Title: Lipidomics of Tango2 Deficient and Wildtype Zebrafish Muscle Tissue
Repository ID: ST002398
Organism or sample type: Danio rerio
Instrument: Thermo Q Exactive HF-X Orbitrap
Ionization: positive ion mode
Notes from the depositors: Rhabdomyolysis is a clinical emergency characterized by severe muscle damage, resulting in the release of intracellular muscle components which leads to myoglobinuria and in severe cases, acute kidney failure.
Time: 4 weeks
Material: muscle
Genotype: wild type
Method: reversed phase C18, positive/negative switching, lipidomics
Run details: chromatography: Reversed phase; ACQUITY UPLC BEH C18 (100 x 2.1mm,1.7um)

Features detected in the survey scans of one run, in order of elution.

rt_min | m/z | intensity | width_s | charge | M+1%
13.79 | 1024.794 | 4.2e6 | 8 | - | -
13.79 | 773.665 | 3.3e6 | 8 | - | -
13.79 | 1471.963 | 1.5e6 | 8 | - | -
13.81 | 545.456 | 3.1e7 | 12 | 1 | 40
13.81 | 847.679 | 2.8e7 | 9 | 1 | 55
13.81 | 973.725 | 2.3e7 | 8 | 1 | 62
13.81 | 952.745 | 1.2e7 | 8 | - | -
13.81 | 989.700 | 1.0e7 | 9 | - | -
13.81 | 961.816 | 9.7e6 | 7 | 1 | 63
13.81 | 935.709 | 5.1e6 | 11 | 1 | 60
13.81 | 899.760 | 2.5e6 | 9 | - | -
13.81 | 1447.962 | 2.3e6 | 9 | - | -
13.81 | 951.683 | 2.2e6 | 8 | - | -
13.81 | 759.673 | 2.1e6 | 126 | - | -
13.84 | 1020.802 | 3.1e7 | 9 | 1 | 64
13.84 | 947.710 | 3.0e7 | 5 | 1 | 71
13.84 | 825.697 | 2.8e7 | 13 | 1 | 59
13.84 | 669.488 | 1.4e7 | 7 | 1 | 48
13.84 | 543.441 | 1.2e7 | 20 | 1 | 37
13.84 | 963.684 | 1.2e7 | 7 | 1 | 75
13.84 | 845.733 | 1.1e7 | 16 | - | -
13.84 | 863.653 | 9.7e6 | 9 | 1 | 60
13.84 | 752.677 | 6.4e6 | 7 | 1 | 39
13.84 | 555.441 | 2.1e6 | 16 | - | -
13.86 | 1796.488 | 3.9e6 | 205 | - | -
13.86 | 726.660 | 3.0e6 | 8 | 1 | 72
13.86 | 315.168 | 1.7e6 | 5 | - | -
13.86 | 534.460 | 1.6e6 | 13 | - | -
13.88 | 1000.798 | 7.5e6 | 15 | - | -
13.88 | 858.724 | 6.1e6 | 7 | - | -
13.88 | 1251.138 | 5.1e6 | 5 | - | -
13.88 | 1750.414 | 2.7e6 | 5 | - | -
13.90 | 950.781 | 3.4e7 | 12 | 1 | 73
13.90 | 569.456 | 3.3e7 | 11 | 1 | 42
13.90 | 859.717 | 2.1e7 | 7 | 1 | 55
13.90 | 936.800 | 1.9e7 | 7 | 1 | 67
13.90 | 965.700 | 1.5e7 | 13 | 1 | 63
13.90 | 778.691 | 1.3e7 | 12 | 1 | 60
13.90 | 978.850 | 8.2e6 | 7 | 1 | 50
13.90 | 809.661 | 5.8e6 | 12 | - | -
